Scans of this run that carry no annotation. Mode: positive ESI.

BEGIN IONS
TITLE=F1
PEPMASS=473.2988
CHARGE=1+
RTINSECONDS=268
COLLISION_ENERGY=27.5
85.0095 40
91.8840 39
91.9479 51
91.9529 100
370.8979 41
401.8840 47
404.2407 43
END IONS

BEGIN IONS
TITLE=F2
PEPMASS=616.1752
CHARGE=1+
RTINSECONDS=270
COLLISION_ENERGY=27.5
77.0524 13
79.1101 14
91.9528 29
174.9693 15
557.1631 33
616.1820 100
END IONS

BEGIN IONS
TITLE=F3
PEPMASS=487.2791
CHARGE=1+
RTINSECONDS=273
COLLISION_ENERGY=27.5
91.9505 100
106.6987 57
146.9825 98
487.2813 88
END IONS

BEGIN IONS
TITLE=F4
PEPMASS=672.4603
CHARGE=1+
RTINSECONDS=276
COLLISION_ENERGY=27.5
91.9492 36
128.8603 16
138.1487 17
141.0837 14
219.1752 76
313.2742 100
END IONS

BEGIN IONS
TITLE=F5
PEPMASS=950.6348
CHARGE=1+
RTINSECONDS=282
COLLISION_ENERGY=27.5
87.0445 4
89.0600 7
91.9487 5
91.9548 5
133.0865 5
203.1073 4
221.1189 4
259.1698 100
309.2788 3
323.1881 3
543.2965 6
599.3557 3
691.3617 4
END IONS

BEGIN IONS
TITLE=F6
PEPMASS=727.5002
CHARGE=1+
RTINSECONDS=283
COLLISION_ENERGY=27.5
60.0597 4
89.0603 4
91.9483 8
91.9543 7
93.0743 4
120.9664 4
239.2847 4
346.3340 5
448.2810 19
466.2937 100
466.3596 6
509.3348 14
END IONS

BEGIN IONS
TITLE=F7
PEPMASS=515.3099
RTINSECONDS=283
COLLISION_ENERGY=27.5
57.0705 14
83.9647 20
91.9497 30
146.9820 100
190.8035 17
294.3502 20
369.3367 41
448.2595 18
449.0787 20
515.3073 98
END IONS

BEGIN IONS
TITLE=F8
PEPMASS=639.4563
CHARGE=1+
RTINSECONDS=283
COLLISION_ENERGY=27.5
59.9150 7
91.9515 40
491.8670 10
621.4500 91
631.2135 10
639.4572 100
END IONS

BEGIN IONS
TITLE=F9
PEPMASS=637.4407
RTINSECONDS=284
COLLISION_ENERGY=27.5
70.9486 4
91.9502 14
91.9552 5
97.9835 6
175.0285 5
294.1062 5
359.2170 23
460.0377 6
637.4431 100
END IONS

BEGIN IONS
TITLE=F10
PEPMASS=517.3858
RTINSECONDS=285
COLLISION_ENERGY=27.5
55.0562 6
91.9482 15
91.9541 16
100.9560 8
170.0337 7
294.9646 8
517.3877 100
END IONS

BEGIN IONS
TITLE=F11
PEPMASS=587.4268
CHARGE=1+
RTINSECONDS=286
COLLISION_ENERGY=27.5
79.9256 6
91.9522 17
107.9931 7
183.7759 6
393.4752 7
587.4319 100
END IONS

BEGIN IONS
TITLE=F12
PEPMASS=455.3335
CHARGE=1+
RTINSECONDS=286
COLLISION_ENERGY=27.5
91.9497 8
124.1434 5
319.2293 6
455.3364 100
END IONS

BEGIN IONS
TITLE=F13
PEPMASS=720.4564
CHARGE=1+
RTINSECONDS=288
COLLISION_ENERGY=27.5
67.0053 17
91.9509 61
145.0905 17
184.0747 30
313.2533 20
441.2372 21
459.2487 100
463.2563 19
526.0690 20
661.4913 21
END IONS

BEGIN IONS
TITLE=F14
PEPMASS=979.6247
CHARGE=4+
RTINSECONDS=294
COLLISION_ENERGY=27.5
309.2802 100
310.2809 26
354.1176 22
409.5802 25
430.3440 24
442.4450 26
526.8207 27
914.8699 31
3332.7913 41
3788.0718 41
END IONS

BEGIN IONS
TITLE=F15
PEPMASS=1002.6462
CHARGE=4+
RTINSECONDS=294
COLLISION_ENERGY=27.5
309.2796 100
310.2834 35
381.7628 13
684.7938 15
818.7886 18
END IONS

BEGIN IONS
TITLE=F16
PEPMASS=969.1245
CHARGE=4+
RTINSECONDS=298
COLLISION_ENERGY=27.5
307.2657 22
309.2796 100
337.1424 16
572.6827 18
1274.6382 20
2615.6963 28
END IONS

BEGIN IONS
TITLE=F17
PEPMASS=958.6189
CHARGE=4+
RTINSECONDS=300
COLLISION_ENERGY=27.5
309.2791 100
310.2831 15
317.1015 11
464.1735 10
481.8994 14
505.0705 11
508.5609 18
650.2393 12
1162.4943 15
1260.8533 14
1583.3608 14
2621.4165 15
2825.5142 14
END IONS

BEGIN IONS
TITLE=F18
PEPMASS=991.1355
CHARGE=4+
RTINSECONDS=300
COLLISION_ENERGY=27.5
307.2679 17
309.2795 100
310.2822 13
313.6744 13
425.4392 13
437.7509 13
538.4370 15
1845.0656 20
2814.1597 18
END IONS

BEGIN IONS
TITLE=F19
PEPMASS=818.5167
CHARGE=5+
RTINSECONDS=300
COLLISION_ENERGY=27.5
283.6881 12
300.4381 15
309.2793 100
310.2825 17
468.4274 17
646.7725 20
766.9493 20
1346.3252 19
1592.4288 19
1593.1129 21
END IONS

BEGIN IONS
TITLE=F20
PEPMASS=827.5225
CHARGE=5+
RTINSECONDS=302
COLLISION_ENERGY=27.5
283.1748 18
283.2645 27
283.6348 14
295.2530 13
309.2799 100
310.2835 35
395.3228 15
401.0598 13
609.8549 17
1129.4062 22
1199.1763 19
1286.1923 19
2269.0933 23
2286.2092 21
3823.7195 25
END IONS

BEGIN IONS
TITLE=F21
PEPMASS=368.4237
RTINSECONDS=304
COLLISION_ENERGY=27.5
53.8931 2
91.9499 11
96.8969 2
96.9385 2
103.8965 3
199.0447 3
301.0778 2
366.7553 2
368.4261 100
END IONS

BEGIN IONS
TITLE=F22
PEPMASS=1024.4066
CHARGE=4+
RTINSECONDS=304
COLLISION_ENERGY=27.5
285.3141 13
309.2793 100
310.2839 18
508.5486 13
528.5493 12
548.6418 13
1122.2454 15
1125.6410 14
1336.7627 16
1586.7992 14
2119.4785 19
END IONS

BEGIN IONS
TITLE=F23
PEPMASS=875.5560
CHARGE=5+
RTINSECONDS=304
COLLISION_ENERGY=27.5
309.2793 100
310.2830 20
360.5763 10
844.3948 14
2992.2261 20
3968.0979 22
4243.9365 22
4253.8643 20
END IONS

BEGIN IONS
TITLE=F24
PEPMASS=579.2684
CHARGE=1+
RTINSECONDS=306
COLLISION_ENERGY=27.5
91.9495 20
91.9549 9
104.1076 18
111.9207 6
142.9395 33
164.9210 100
173.1872 7
184.0741 25
195.0387 7
334.3164 10
405.4883 9
END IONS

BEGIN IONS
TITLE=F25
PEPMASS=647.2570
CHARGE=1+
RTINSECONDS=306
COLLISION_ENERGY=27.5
91.9504 12
142.9391 31
164.9211 100
232.9087 35
498.8475 3
508.4625 4
511.2896 3
END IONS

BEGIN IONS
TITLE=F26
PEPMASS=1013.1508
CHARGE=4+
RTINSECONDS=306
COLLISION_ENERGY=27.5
278.4412 12
309.1393 14
309.2801 100
467.6559 15
485.1379 14
645.4219 15
1677.8057 20
1724.7035 17
1903.4775 18
3638.4709 21
END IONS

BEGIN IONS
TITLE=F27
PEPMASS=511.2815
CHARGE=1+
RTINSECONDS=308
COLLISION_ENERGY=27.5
91.9520 47
142.9389 100
239.2020 16
287.2432 15
453.8933 15
END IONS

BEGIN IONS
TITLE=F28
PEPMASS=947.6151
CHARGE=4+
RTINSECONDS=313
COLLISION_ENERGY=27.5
276.2901 8
283.1763 10
307.2651 14
309.2792 100
310.2820 20
327.2031 11
371.2354 9
461.3244 8
508.7224 14
565.5032 10
606.2120 10
729.4304 11
760.2000 10
1631.8304 11
2159.0742 12
2362.8555 14
END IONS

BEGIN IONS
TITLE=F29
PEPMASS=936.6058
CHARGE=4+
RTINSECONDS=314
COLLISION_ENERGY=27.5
309.2793 100
415.1765 34
416.1787 49
417.1823 22
471.2408 32
472.2443 51
473.2467 28
527.3049 22
528.3044 58
529.3085 50
564.2330 30
582.2470 39
583.2493 28
638.3075 28
639.3096 25
676.3609 31
732.4208 21
733.4207 42
END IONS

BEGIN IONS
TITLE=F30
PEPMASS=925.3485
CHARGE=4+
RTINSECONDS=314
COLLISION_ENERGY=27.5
304.3663 8
309.2794 100
310.2828 18
508.6266 14
519.6110 12
761.4987 11
891.3453 11
1204.1240 13
3014.5986 13
END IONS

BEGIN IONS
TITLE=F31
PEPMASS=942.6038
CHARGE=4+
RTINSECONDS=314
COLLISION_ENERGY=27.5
290.4659 4
309.2790 30
310.2857 5
508.6855 7
702.5864 5
942.6100 100
1163.7211 6
1657.8929 6
2686.7190 7
END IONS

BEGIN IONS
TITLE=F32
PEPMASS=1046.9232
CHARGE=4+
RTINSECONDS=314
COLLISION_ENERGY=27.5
309.2794 100
310.2845 15
314.1573 11
322.5432 11
439.0685 13
856.8726 16
868.3765 16
1016.7383 15
1172.4160 17
1593.5031 19
1850.0087 20
2596.5742 18
2695.3137 21
END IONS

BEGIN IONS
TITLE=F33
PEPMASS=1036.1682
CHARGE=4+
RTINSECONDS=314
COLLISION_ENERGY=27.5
309.2790 100
310.2821 17
372.7028 12
509.6256 16
574.9654 12
917.5930 14
1396.9868 16
1616.7319 14
1766.0598 16
2910.5574 17
3455.7380 17
3697.4619 16
3734.8484 18
END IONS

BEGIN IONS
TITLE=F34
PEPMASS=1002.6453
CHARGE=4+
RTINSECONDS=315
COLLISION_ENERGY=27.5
307.2633 9
309.2796 100
310.2831 21
347.8308 7
477.3339 9
508.6588 11
1035.1307 9
1600.4324 11
1848.7543 10
2465.2878 11
END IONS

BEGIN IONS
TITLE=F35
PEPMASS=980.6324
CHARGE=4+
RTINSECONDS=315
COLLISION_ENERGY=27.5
309.2792 100
309.3087 7
310.2829 24
371.2315 7
387.0760 8
387.9055 7
459.2834 7
585.7841 8
628.6343 7
2814.2036 11
3661.6663 10
END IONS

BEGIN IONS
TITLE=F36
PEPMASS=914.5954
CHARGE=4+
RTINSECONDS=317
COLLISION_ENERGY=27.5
268.8587 8
283.1779 13
307.2639 11
309.2788 100
310.2832 21
340.9024 10
524.2148 10
588.1059 10
2023.1310 14
END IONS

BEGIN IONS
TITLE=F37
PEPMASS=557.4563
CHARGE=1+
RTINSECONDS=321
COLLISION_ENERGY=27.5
81.0705 14
91.9504 45
96.8914 10
109.1010 13
443.2943 14
468.7608 13
508.4432 15
557.4598 100
END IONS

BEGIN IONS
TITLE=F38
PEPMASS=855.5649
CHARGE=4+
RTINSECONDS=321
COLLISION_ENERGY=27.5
235.5121 5
283.2626 6
309.2791 100
310.2831 23
322.7857 6
392.2453 6
508.5446 10
616.3159 7
929.8099 7
962.8036 7
1166.7585 8
1514.3770 8
END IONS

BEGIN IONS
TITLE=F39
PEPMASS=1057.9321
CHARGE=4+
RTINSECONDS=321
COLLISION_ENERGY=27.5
309.2805 100
374.7971 18
2548.6677 27
END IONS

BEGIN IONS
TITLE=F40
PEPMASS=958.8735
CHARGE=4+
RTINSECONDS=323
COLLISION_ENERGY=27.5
307.2665 9
309.2796 100
310.2823 15
327.2013 9
353.3065 8
371.2315 11
816.6785 8
1377.6046 9
END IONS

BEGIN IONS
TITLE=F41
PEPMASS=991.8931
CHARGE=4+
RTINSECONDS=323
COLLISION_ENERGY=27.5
283.1770 5
303.8554 6
309.2794 100
310.2838 22
344.8237 6
353.2200 6
391.6772 7
508.6268 9
779.8751 7
1161.6785 8
2186.9268 8
END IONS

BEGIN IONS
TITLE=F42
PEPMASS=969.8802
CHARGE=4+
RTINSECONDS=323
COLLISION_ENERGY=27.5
309.2796 100
310.2844 21
508.5998 6
1220.9169 7
2413.8455 9
2638.1929 8
3024.9656 9
END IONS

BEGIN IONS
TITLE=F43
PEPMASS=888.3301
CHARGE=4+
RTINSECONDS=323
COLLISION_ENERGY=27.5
244.3198 7
309.2794 100
310.2834 19
336.0135 8
343.5727 10
502.7549 10
869.2797 10
955.0023 11
1123.2343 11
1186.3832 11
1534.8494 15
1718.4269 12
2646.5334 13
END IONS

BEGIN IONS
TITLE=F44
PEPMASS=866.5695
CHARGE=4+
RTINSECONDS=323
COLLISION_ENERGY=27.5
242.7737 7
309.2798 100
310.2828 22
345.8578 6
2228.0327 10
END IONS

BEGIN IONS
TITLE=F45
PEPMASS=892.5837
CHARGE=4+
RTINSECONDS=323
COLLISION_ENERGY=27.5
261.6946 12
283.2637 13
301.9819 12
309.2800 100
568.3916 14
776.3301 15
980.6637 19
1121.1743 15
1234.4276 16
1565.2885 19
1886.6860 18
2095.1870 19
END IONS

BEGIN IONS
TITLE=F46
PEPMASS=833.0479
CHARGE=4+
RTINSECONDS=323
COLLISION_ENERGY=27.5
261.0245 7
308.2659 7
309.2792 100
310.2833 18
399.4553 7
449.1848 7
544.6876 7
1033.8367 8
2102.4197 10
2212.3826 10
2213.2695 10
END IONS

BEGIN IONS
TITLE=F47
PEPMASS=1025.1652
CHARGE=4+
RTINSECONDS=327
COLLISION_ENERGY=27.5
309.2792 100
310.2813 15
344.4106 8
405.0036 7
482.2061 12
582.5187 9
633.7077 10
644.7446 11
674.7079 10
710.8399 9
786.5251 9
1045.4951 11
1065.3114 10
1339.9738 11
2162.6838 12
3008.1685 14
END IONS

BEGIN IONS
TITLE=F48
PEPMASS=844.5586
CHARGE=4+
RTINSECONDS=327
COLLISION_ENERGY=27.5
263.8399 5
278.6921 5
282.8891 6
309.2791 100
310.2822 11
424.2574 6
661.4819 30
694.1392 7
707.4915 7
785.4786 13
END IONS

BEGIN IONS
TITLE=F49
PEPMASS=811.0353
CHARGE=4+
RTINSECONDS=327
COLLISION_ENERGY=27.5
266.0415 9
309.2795 100
310.2831 17
345.5536 10
488.0743 12
527.4634 11
2447.6118 20
END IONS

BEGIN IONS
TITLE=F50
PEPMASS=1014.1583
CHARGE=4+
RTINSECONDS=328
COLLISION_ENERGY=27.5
309.2795 100
310.2834 20
327.2015 13
644.6440 9
663.6382 8
844.4005 9
906.6582 9
1504.9962 9
1666.0562 9
2224.5520 10
END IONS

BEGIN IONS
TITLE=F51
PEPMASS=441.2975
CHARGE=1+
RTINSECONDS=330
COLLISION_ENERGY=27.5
91.9491 50
262.0099 18
333.0183 17
441.2945 100
END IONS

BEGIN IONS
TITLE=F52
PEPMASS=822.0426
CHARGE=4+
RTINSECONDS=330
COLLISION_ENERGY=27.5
307.2654 17
309.2793 100
310.2822 21
348.4951 11
454.4631 13
455.5516 12
608.8930 12
803.1292 14
1465.6206 16
1675.5648 14
1864.9312 16
END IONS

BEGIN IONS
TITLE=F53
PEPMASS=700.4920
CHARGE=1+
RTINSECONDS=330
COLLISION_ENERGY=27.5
62.0606 22
62.9967 14
76.8918 13
90.8920 15
91.9499 65
92.9848 17
108.0247 17
162.1405 16
219.1753 38
341.3062 100
642.7753 17
669.3336 17
END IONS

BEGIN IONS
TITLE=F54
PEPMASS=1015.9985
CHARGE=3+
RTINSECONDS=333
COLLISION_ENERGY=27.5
307.2636 22
309.2797 100
310.2809 25
338.4962 20
816.8098 25
2104.0728 30
2293.1055 34
END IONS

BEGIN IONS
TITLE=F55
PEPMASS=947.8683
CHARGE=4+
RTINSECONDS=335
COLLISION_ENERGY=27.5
309.2793 100
310.2834 18
327.2032 5
331.8992 5
611.2375 8
920.5496 7
1052.7045 7
1772.1758 8
2527.7510 7
3310.9839 8
END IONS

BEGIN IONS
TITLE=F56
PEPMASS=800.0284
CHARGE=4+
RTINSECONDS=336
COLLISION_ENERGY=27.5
222.3974 9
240.3796 8
248.9603 10
293.1510 11
307.2642 13
309.2793 100
340.7247 10
466.7640 11
557.2120 11
825.8326 11
1212.6730 15
2076.8511 16
2828.9355 15
END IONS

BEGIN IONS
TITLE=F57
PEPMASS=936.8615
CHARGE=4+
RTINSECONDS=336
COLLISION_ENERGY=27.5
264.4438 5
309.2800 100
310.2837 18
342.3208 5
353.7911 6
718.4569 7
951.4553 7
1019.3067 6
1699.4238 8
3164.8794 9
END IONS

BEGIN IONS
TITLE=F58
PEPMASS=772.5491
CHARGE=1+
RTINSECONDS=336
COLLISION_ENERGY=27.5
89.0601 10
91.9498 11
91.9560 4
133.0863 5
184.0740 100
309.2814 4
508.5144 5
508.5921 4
END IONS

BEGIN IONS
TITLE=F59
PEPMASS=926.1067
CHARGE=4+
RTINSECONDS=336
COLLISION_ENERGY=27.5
283.2631 9
309.2796 100
310.2837 23
337.2740 38
338.2766 8
348.9427 5
371.2289 7
375.7842 6
534.9614 8
869.3997 7
1421.4692 8
1740.9175 8
3609.6702 11
END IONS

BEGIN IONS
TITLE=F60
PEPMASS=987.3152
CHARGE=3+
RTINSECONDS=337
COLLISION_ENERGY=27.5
286.4684 16
307.2642 30
309.2802 100
310.2836 18
378.9262 15
656.0401 17
1090.1254 20
1988.9801 18
2215.3159 19
2521.6440 18
END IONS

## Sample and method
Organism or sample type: Mus musculus
MS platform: Thermo Q Exactive Orbitrap
Study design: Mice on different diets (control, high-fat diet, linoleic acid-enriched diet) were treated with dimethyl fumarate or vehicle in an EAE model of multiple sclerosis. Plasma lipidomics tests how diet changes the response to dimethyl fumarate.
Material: blood plasma
Medium: high-fat diet
Treatment: dimethyl fumarate
Run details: diet: HFD; chromatography: Reversed phase; Thermo Acclaim C30 (150 x 2.1mm,3um)
Title: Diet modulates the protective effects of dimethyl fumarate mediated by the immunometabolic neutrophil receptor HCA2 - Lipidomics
